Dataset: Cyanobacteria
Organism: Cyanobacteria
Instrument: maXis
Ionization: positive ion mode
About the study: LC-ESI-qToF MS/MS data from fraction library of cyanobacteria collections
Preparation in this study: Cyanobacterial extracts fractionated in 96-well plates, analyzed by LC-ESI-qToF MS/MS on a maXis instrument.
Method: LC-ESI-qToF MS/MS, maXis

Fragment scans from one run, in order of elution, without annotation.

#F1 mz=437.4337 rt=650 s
129.988/53.9 179.111/44.9 184.884/50.5 197.191/46.1 229.100/46.1 252.874/53.9 285.953/48.3 286.293/47.2 300.041/62.9 301.179/51.7 315.155/80.9 321.866/51.7 367.980/50.5 373.189/65.2 423.200/52.8 434.294/69.6 435.223/47.2 435.282/100.0

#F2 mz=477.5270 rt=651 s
158.955/55.7 226.956/53.4 242.282/59.1 243.932/48.9 306.886/56.8 312.322/53.4 373.716/55.7 411.160/45.5 439.154/50.0 441.294/53.4 441.793/48.9 443.309/58.0 474.316/51.1 474.827/60.2 475.110/77.3 475.200/45.5 475.312/100.0 475.508/50.0

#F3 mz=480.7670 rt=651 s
180.100/5.8 256.260/9.2 283.167/5.7 333.143/6.7 334.761/6.3 338.151/6.1 357.281/6.1 413.253/5.9 441.296/100.0 441.354/5.8 442.301/34.1 442.538/5.8 443.761/5.5 455.001/6.3 476.976/6.7 478.317/16.3 478.776/5.7 479.252/9.0

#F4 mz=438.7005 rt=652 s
123.115/46.9 165.034/41.7 242.278/40.6 265.964/42.7 269.003/40.6 280.019/56.3 301.175/43.8 304.958/46.9 304.989/45.9 319.110/51.1 357.146/54.2 371.156/100.0 371.838/41.7 373.116/56.3 399.190/52.1 399.241/39.6 436.266/39.6 436.349/79.2

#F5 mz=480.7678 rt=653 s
128.156/5.0 138.095/6.8 158.961/5.3 163.076/6.7 181.049/6.3 256.302/5.6 265.961/5.3 270.306/5.6 432.078/5.5 439.291/5.7 441.237/5.1 441.295/100.0 442.293/29.0 443.310/9.0 474.293/6.7 478.304/7.0 478.469/5.6 479.202/5.6

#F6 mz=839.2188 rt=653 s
132.985/12.6 201.139/10.4 222.935/10.2 226.950/100.0 242.932/10.4 317.161/10.8 333.240/11.3 362.916/13.5 430.911/21.2 442.315/12.6 498.899/15.3 537.346/12.2 540.905/12.4 566.882/34.3 634.857/36.3 702.861/41.6 772.493/13.5 837.526/13.3

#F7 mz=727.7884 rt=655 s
122.095/46.4 158.967/67.3 199.092/51.8 200.958/41.8 217.107/42.7 226.948/100.0 249.929/46.4 297.245/43.6 300.978/50.0 311.215/48.2 320.853/60.9 341.308/42.7 445.997/47.3 455.297/43.6 524.952/54.6 592.817/55.5 685.433/51.8 724.408/45.5

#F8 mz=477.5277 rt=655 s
99.042/45.7 140.070/45.7 200.859/41.5 210.991/54.2 217.074/50.0 232.986/47.9 257.128/44.7 270.322/44.7 270.984/78.7 272.026/54.2 350.760/68.0 434.385/43.6 441.296/100.0 461.405/41.5 464.933/44.7 474.309/42.6 474.359/45.7 475.793/47.9

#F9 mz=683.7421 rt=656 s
90.976/63.7 129.987/97.1 150.123/62.3 158.969/76.8 199.113/76.8 213.150/75.4 226.950/100.0 258.141/60.9 269.964/65.2 287.146/69.6 292.239/65.2 294.863/63.7 311.293/82.6 322.231/62.3 404.279/81.2 414.245/60.9 548.972/66.7 664.461/63.7

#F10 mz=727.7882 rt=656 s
200.964/42.1 226.953/100.0 252.888/43.0 256.960/39.5 287.156/38.6 311.097/43.8 330.758/38.6 373.232/48.2 401.239/43.0 430.919/40.3 472.897/53.5 488.372/45.6 524.816/43.0 569.333/41.2 657.729/39.5 685.447/71.9 687.452/59.6 691.523/40.3

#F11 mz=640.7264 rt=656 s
136.968/51.6 165.014/49.4 174.932/60.4 191.123/57.1 226.953/100.0 234.965/61.6 268.961/57.1 269.219/53.9 283.262/76.9 311.295/86.9 377.267/58.2 447.921/51.6 572.923/60.4 573.337/51.6 606.900/59.3 637.429/64.8 637.985/67.1 638.940/59.3

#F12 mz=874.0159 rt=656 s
158.963/13.3 226.952/22.7 227.960/21.5 305.101/23.2 323.143/13.7 346.793/11.4 362.924/28.0 428.983/12.0 430.919/18.5 438.510/15.2 439.499/17.3 441.299/76.0 442.304/32.2 455.310/100.0 456.316/18.9 457.270/12.4 634.881/15.6 760.766/11.6
